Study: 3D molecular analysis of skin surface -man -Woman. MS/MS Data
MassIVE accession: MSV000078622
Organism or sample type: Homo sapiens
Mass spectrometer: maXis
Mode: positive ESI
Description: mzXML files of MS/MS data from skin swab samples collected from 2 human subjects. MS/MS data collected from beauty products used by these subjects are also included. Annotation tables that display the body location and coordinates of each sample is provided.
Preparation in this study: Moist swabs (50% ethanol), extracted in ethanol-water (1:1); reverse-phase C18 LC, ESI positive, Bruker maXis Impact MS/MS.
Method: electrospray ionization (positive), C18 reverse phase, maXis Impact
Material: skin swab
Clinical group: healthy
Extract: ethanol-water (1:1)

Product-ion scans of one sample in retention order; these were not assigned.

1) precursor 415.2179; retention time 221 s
strong (>30%): 163.1134 164.0782 167.0824 175.0740 191.0722 219.1091 229.1653 239.0714 275.2070 284.0701 311.1579 324.0939 327.0999 341.1682 371.2240 373.1323 377.2227 380.2013 381.1410 383.2188 388.1478 390.2328 392.1578 396.2835 397.1239 412.2178 413.2024 415.2187

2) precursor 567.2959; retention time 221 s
strong (>30%): 155.0681 159.0942 181.0545 203.0686 251.0885 267.1411 283.1529 292.7636 308.1389 336.0808 343.0973 375.2229 379.1929 385.2085 430.1983 441.1951 445.1126 473.2282 504.6923 556.3168 556.8027 564.3521 565.2727
medium (5-30%): 235.0966 307.1502 323.1528 467.2634 551.2419

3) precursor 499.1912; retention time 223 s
strong (>30%): 151.0392 499.1937
medium (5-30%): 133.0811 152.0472 153.0448 177.1130 178.0360 181.0528 183.0880 191.0336 229.0507 254.1443 265.1373 296.0831 298.1381 299.0392 312.1030 314.0963 341.1386 372.2331 389.1678 474.6753 478.7385 490.5600 496.1967 497.1476 497.1820 497.2628

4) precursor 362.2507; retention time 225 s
strong (>30%): 95.0885 109.0682 131.0430 156.1380 162.0639 163.0813 167.0488 167.0745 182.0900 183.1454 198.8530 201.0059 209.1603 216.0994 225.0318 233.0652 251.1954 271.1702 279.6922 280.2156 283.1714 307.1087 308.2174 317.0377 325.0581 326.2307 343.1595 345.1792

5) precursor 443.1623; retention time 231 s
strong (>30%): 233.0771
medium (5-30%): 124.0551 131.8371 138.0983 139.0331 160.9823 180.9020 181.0493 215.1261 217.1187 219.1382 234.0780 234.8003 235.0811 235.1427 243.0232 263.1317 290.1094 297.0938 317.0943 326.0491 343.0708 349.1173 389.2497 423.2532 436.2583 441.2397 441.3573

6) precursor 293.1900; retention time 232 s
strong (>30%): 183.1497 211.1227 257.2024 275.2079 280.1917 293.1881
medium (5-30%): 110.0661 123.0507 146.0691 178.1234 181.1217 193.1575 212.0945 212.1298 220.1294 224.9572 230.0999 233.1867 237.0320 241.1652 248.1229 251.0598 252.0984 255.2240 258.1097 273.1863 281.1120 291.1648

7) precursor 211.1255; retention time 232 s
strong (>30%): 86.0430 106.0463 113.9652 115.0108 127.9649 135.1161 149.0590 151.1154 153.0903 167.1079 174.1375 175.1423 191.1407 192.1050 193.1603 195.0848 195.1404 202.1175 203.1335 204.2613 209.0727 209.1516 211.1289
medium (5-30%): 163.8461 191.0719 194.1592 195.1042 209.1171

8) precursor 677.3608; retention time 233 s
strong (>30%): 675.3868 677.3662
medium (5-30%): 181.0494 209.0912 221.1405 293.1448 311.1576 313.1000 323.2628 335.1787 343.1008 344.1114 344.1853 351.1771 351.2126 352.2148 365.1359 366.1369 367.1993 372.2213 393.2459 520.7216 521.6440 599.7220 613.9947 623.2171 674.8842 675.1959

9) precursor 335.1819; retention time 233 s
strong (>30%): 108.0914 155.0431 228.0816 249.1586 306.0040 333.1658 335.1781
medium (5-30%): 105.0668 135.1184 141.0187 181.0762 200.1518 205.1412 218.0818 234.0903 243.1294 244.9883 245.1379 251.1197 264.7195 279.0801 281.8266 290.1638 294.1305 299.1801 301.1145 330.0688 333.1205

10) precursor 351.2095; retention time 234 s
strong (>30%): 351.2137
medium (5-30%): 112.9920 143.0682 145.0917 166.0932 173.0912 180.1080 201.1640 222.9110 235.1325 241.0726 243.0575 244.0888 281.1554 287.1644 291.0562 293.1324 295.1349 299.1870 303.1280 314.6925 320.9980 331.2089 333.2026 348.3853 349.1907 349.2664 349.6645

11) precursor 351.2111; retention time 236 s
strong (>30%): 351.2128
medium (5-30%): 99.0632 109.1014 129.0547 168.0948 171.1145 179.1102 193.1242 202.7705 205.0043 230.2569 235.0959 247.1112 254.0741 257.1193 267.0919 271.0128 277.0951 277.1183 287.1305 303.1035 317.1700 319.2102 333.6909 335.3145 340.1133 349.1745 349.1999

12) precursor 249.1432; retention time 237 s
strong (>30%): 249.1452
medium (5-30%): 145.1133 163.1208 179.1050 182.1947 185.1321 191.1022 192.1161 193.1243 207.1272 209.9382 215.0182 216.0847 230.2207 231.2002 239.0988 247.1363 247.2145

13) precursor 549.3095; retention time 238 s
strong (>30%): 142.9777 157.0944 164.8489 199.1450 210.0622 259.1244 264.0851 267.1668 287.1475 307.1924 327.1715 385.1806 389.1792 397.1511 453.1304 453.2957 494.2031 497.1677 503.2439 513.2455 526.4965 528.6772 531.6055 546.2319 546.5966 546.8215 547.2930 549.3138

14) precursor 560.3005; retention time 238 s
strong (>30%): 127.0053 152.0736 157.0545 191.0637 221.1464 223.1161 225.0885 242.0996 277.0820 277.1217 303.0759 333.1604 334.1820 337.1028 353.3213 377.1526 378.1466 396.1363 427.4239 432.1856 439.1692 471.6528 506.1010 514.6668 515.9409 541.9115 557.3046 560.3033

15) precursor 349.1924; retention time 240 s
strong (>30%): 145.1156 173.2246 229.0503 245.1345 259.0858 260.9408 268.0424 275.0546 278.1729 296.1374 326.1281 327.7367 333.1953 347.1487 347.1978 349.1967
medium (5-30%): 139.0730 150.0894 154.1175 164.8539 176.1128 189.1097 189.9592 237.1360 264.1205 311.1257 313.1512 315.1832

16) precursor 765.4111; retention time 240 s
strong (>30%): 175.0763 181.0427 203.1391 225.1093 265.0983 299.1006 310.7993 326.0957 337.1099 346.1003 353.1041 361.1532 367.1351 369.2012 391.1828 405.1955 423.1098 430.9243 449.2293 489.1407 500.1363 592.2097 620.2438 649.0480 661.3771 762.9414 763.3052 765.4174

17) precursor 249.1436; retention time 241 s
strong (>30%): 249.1455
medium (5-30%): 95.0845 115.8747 128.9568 135.0512 160.0542 173.1263 175.0552 185.1292 187.0978 191.0580 193.1241 198.9791 202.0709 208.1710 213.0757 213.2704 217.0628 218.1257 221.1846 225.1510 230.0936 233.1895 235.0991 238.1116 239.0401 247.0842 247.1350

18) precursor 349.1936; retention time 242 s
strong (>30%): 134.0723 185.0832 209.0392 222.1269 235.1907 239.1139 240.0936 296.1613 297.1725 299.0971 319.1459 329.2120 340.8733 347.1748 347.2120
medium (5-30%): 347.2639

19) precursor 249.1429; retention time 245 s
strong (>30%): 249.1462
medium (5-30%): 123.0774 129.0753 135.0539 145.0919 159.0767 161.0559 165.0588 171.0316 196.9913 206.1177 211.0648 218.9472 221.1379 228.1210 233.1629 246.9115 247.1423

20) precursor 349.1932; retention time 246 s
strong (>30%): 349.1977
medium (5-30%): 97.0649 99.0456 109.0643 141.0969 147.0718 152.8455 189.1294 191.0846 195.0685 217.0857 229.0690 241.9019 251.1202 287.1682 289.1414 301.1358 304.1308 308.1181 309.1986 313.1520 322.2478 329.2166 331.1443 331.2094 347.0573 347.1633 347.1917

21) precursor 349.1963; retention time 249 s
strong (>30%): 349.1986
medium (5-30%): 90.9576 98.9503 107.0839 127.0793 135.0837 163.0013 169.0561 176.1129 179.0437 182.0738 196.8959 207.0985 211.1771 214.0852 221.0427 225.0885 227.0306 233.1684 237.1116 257.0970 261.0920 266.7147 315.1923 317.1049 319.1213 347.1424 347.2530

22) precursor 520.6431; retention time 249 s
strong (>30%): 137.0571 177.1180 200.9833 221.1363 222.1390 239.1049 243.1504 249.1491 255.0808 263.0736 309.8387 328.1261 344.1519 350.1185 370.2270 391.8616 425.1184 429.1290 441.2528 468.1493 469.2524 477.9238 503.9271 510.1972 513.3174 518.7158 518.9017 519.0922

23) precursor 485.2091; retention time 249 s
strong (>30%): 110.0640 124.9923 134.0908 169.1208 251.1291 295.0596 297.0321 298.3233 333.1276 409.0591 429.2610 441.1527 442.1551 443.1709 449.2577 467.9297 476.9844 481.9221 485.2131
medium (5-30%): 169.0535 174.8105 332.9279 369.2587 408.1056 421.2247 449.2872 482.0576 483.1551

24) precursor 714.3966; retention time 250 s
strong (>30%): 181.0466 191.0993 233.1167 268.1077 349.1589 359.1287 365.1624 371.1620 377.0713 383.1675 393.1865 394.0947 407.2014 407.2616 438.1102 477.4496 485.1916 487.2455 492.2094 520.1492 601.1897 616.2058 629.3433 638.7050 671.5303 689.2334 711.9066 712.5386

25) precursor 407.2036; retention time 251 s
strong (>30%): 153.0905 405.1814 407.2018
medium (5-30%): 169.1026 173.1015 181.0493 223.1368 243.8213 247.0517 249.1396 251.1291 281.1484 285.1239 303.1693 310.1505 311.1890 319.7651 347.1677 357.2340 370.0929 371.2271 373.1970 375.2646 387.2323 389.2183 396.0926 404.6950 405.2329

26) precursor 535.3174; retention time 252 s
strong (>30%): 95.0904 164.0703 214.0764 220.1795 221.1374 242.0747 243.1457 255.0236 267.1179 284.1400 321.1547 343.2109 352.2108 449.1859 495.1680 507.2701 513.2723 519.2508 519.3139 520.6713 528.3201 528.9698 531.9266 532.2893 532.6108 533.2880 533.3040 533.6586

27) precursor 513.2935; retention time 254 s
strong (>30%): 90.0374 187.0898 211.9791 222.1450 237.1301 243.1630 254.1342 255.9877 275.1901 276.1418 302.1757 303.0764 337.1576 346.1820 376.2332 393.1551 393.2734 405.0195 453.1643 475.9071 485.3057 495.2169 496.3159 498.9444 505.9408 511.0069 511.1149 511.2449

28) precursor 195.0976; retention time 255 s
strong (>30%): 178.1260 193.1247 195.0989
medium (5-30%): 91.0544 105.0321 110.0703 118.9153 133.0878 138.0538 139.0167 151.1104 155.9713 163.0444 179.0995 183.0553 193.0736

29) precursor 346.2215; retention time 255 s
strong (>30%): 230.1413 311.2252 346.2231
medium (5-30%): 105.0688 120.0619 125.0568 128.0842 131.0452 158.1113 162.9352 163.0800 174.0691 175.8778 189.1097 193.0136 211.1712 224.7541 231.1395 272.8639 275.2098 276.1648 293.2010 299.1695 310.2058 317.0977 324.1577 325.3199 340.1682

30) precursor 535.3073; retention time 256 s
strong (>30%): 265.1644 533.2766 533.6432 535.3093
medium (5-30%): 133.0786 147.0400 202.1276 221.1351 235.8077 245.1426 268.0718 287.1766 304.1508 309.1838 323.1909 323.8568 324.1613 335.1759 353.8750 363.4490 375.7274 382.8830 411.1548 411.2356 487.3156 493.1563 532.0137 533.2020

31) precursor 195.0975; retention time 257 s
strong (>30%): 135.0520 195.0957
medium (5-30%): 123.1213 129.0659 133.0303 135.1206 140.0629 144.9813 154.9661 155.1099 159.1214 163.0775 170.9556 174.0560 183.0768 184.0989 184.7801 193.1131 193.1656

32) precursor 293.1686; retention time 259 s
strong (>30%): 233.1169 269.0963 293.1672
medium (5-30%): 99.0791 116.0849 117.0734 117.9948 123.0795 125.1015 140.8250 146.8689 148.9506 149.1109 149.1304 151.8871 154.1251 160.1300 195.1182 201.1612 217.1482 222.1124 251.1230 257.1291 275.1638 279.1234 288.8161 290.1198 291.1582

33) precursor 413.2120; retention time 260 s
strong (>30%): 123.0740 135.1208 177.0917 191.1490 194.1935 204.8962 213.0556 213.1196 215.1087 217.1394 218.2259 221.1524 223.1370 225.1155 233.0765 235.0201 235.1696 253.1108 274.8767 276.1056 315.2295 320.6558 341.1568 375.2110 375.2495 394.2808 411.2464 413.2114

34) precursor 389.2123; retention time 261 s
strong (>30%): 245.1421 373.2259 389.2115
medium (5-30%): 117.1078 121.0650 137.0618 143.1062 153.0519 161.0631 165.1249 195.1153 199.2067 213.1252 217.0864 217.1363 271.8817 276.1715 285.1541 295.2202 317.2112 319.1105 319.2101 335.2342 339.0349 355.2128 374.2204 387.1517 387.2052

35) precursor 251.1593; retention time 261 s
strong (>30%): 251.1601
medium (5-30%): 120.9074 151.0737 165.0482 170.9739 173.2063 177.1286 181.0252 186.1137 189.1700 191.1076 194.2266 205.0698 216.0232 233.1441 235.1206 249.1386
weak (<5%): 169.0535 249.0925

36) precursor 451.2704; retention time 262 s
strong (>30%): 314.1982 314.9183 346.2189 393.1312 407.2374 413.2329 449.1671 449.2438 449.2886
medium (5-30%): 127.1085 153.0889 177.0544 181.0412 207.0612 212.1384 215.0793 216.9398 251.1479 256.1500 265.1405 267.9350 293.1719 304.1578 323.6670 377.9645 395.2137 404.2546 424.1422

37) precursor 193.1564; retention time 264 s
strong (>30%): 133.0792 149.9674 161.0620 168.9835 175.1414 193.1586
medium (5-30%): 135.0488 135.1170 136.0546 147.1123 151.9973 152.8155

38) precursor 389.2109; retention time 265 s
strong (>30%): 389.2113
medium (5-30%): 95.0844 119.0868 123.0395 146.0905 167.1051 173.1040 176.1338 177.0793 201.1100 205.1181 207.1045 238.0870 262.1154 271.0944 277.0253 279.1063 279.1960 280.1646 320.1244 323.1191 327.2322 338.7195 341.1304 355.2539 359.1978 369.2047 373.2090

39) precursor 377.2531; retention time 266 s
strong (>30%): 95.0476 135.0442 205.1409 217.1352 250.1866 265.1467 266.1459 275.1600 281.1049 283.0906 311.1711 341.1819 341.2371 341.7409 359.1812 359.2440 360.2306 375.1293
medium (5-30%): 106.9088 191.0771 242.2232 288.7412 301.1417 304.0638 360.2684 365.2762 375.1712 375.2430

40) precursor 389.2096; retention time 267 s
strong (>30%): 389.2138
medium (5-30%): 112.8396 114.1053 137.0617 149.0159 167.1000 206.1371 213.1018 244.1071 254.0073 254.0993 259.1593 279.1529 279.1761 287.0055 293.2024 294.1028 329.1276 360.1627 369.1207 369.2163 369.2699 371.1045 371.1387 371.2124 381.1090 383.2919 387.1737

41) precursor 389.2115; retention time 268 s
strong (>30%): 389.2131
medium (5-30%): 95.0438 125.0993 155.0828 161.0582 161.9409 184.0019 215.1262 226.0601 235.0872 270.0505 282.9806 293.1630 372.2021
weak (<5%): 105.0689 185.1295 196.0730 199.0889 205.1259 227.1147 228.1808 247.1238 263.0028 338.1086 338.6505 340.0951 351.2182 366.1065

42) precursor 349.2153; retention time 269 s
strong (>30%): 123.0794 129.1226 132.0703 137.0549 149.0910 153.0943 183.0959 190.0910 196.1399 206.1288 207.0958 207.7723 214.0445 235.1177 237.0811 237.1118 249.1146 261.1404 277.1649 285.0334 286.0255 289.1984 293.2028 331.2149 339.3431 347.1862

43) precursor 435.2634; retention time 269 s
strong (>30%): 417.2477 433.2263 433.2582 435.2661
medium (5-30%): 163.0726 212.1009 218.0995 229.1198 236.0800 251.1481 251.1723 253.1867 269.9655 273.1371 287.0227 288.1535 349.1548 354.1861 373.2280 375.2148 377.2570 378.2319 391.2198 399.0693 407.1614 417.2137 418.2808 432.9019

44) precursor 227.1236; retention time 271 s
strong (>30%): 227.1234
medium (5-30%): 118.1462 130.9793 137.0968 139.0356 151.1179 182.1411 182.2056 184.9698 185.1051 203.1478 205.1755 207.0271 207.1388 208.1139 209.1604 210.1517 211.1281 211.9821

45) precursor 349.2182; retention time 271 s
strong (>30%): 105.8640 113.9440 131.0727 133.1017 157.1269 176.9646 179.0065 201.1415 213.1196 214.9803 222.1451 228.8759 231.2548 235.1330 262.1127 273.1602 289.1477 297.0735 307.2588 311.2244 316.2056 330.2317 333.2006 334.1822 347.1531 347.1837 347.2116
medium (5-30%): 224.0656

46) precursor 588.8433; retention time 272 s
strong (>30%): 133.0831 161.0984 164.8027 261.1055 262.1091 265.1566 278.1728 296.1270 310.9711 315.1831 341.2261 347.1823 349.1980 351.2103 353.2207 368.2188 375.9665 382.1861 386.2122 409.2077 468.2007 469.2348 489.8055 515.0637 526.2996 549.3823 559.0062 573.3224

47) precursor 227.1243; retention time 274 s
strong (>30%): 97.9963 109.1034 127.0950 127.1129 133.1061 155.0702 157.0843 186.8828 189.1288 193.0218 195.0763 210.1514 225.1122
medium (5-30%): 207.1356

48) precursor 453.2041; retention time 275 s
strong (>30%): 105.0402 124.9344 155.0851 195.0652 208.0533 211.9616 236.1410 255.1062 256.1945 279.1729 303.1277 304.2202 348.1622 373.2892 379.2076 387.0263 397.2143 427.1479 451.2108 451.2621 453.2046
medium (5-30%): 315.0948 319.1496 324.2653 363.3086 397.3055 417.2308 433.2535

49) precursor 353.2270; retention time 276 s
strong (>30%): 353.2277
medium (5-30%): 98.9523 124.9901 135.0906 160.9849 163.0318 163.0776 170.1162 191.0994 209.1204 213.1224 216.1462 235.0932 241.1374 249.1522 252.1236 277.1416 279.0268 293.6971 296.1478 307.2202 311.7124 314.2477 319.1889 324.8284 333.2076 351.2150
weak (<5%): 252.2185

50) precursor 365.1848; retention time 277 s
strong (>30%): 112.9962 126.9627 160.9899 167.0784 171.0312 179.0197 179.1342 187.0980 189.0496 189.0907 197.0943 207.9473 236.0891 248.1354 293.2027 295.0869 301.0937 321.2118 324.1400 331.2232 345.7119 346.1302 348.1772 349.2030 350.2079 363.1742 363.2110 363.2443

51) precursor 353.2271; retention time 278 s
strong (>30%): 351.2116 353.2306
medium (5-30%): 135.1138 143.0753 156.1578 175.9334 192.8174 195.0681 199.0748 202.9407 204.1077 205.1554 213.1282 221.1641 241.1405 243.2064 246.2297 289.2200 291.1988 292.9471 300.2033 326.6569 333.2004 350.8154 351.1435 351.1698
weak (<5%): 174.1401
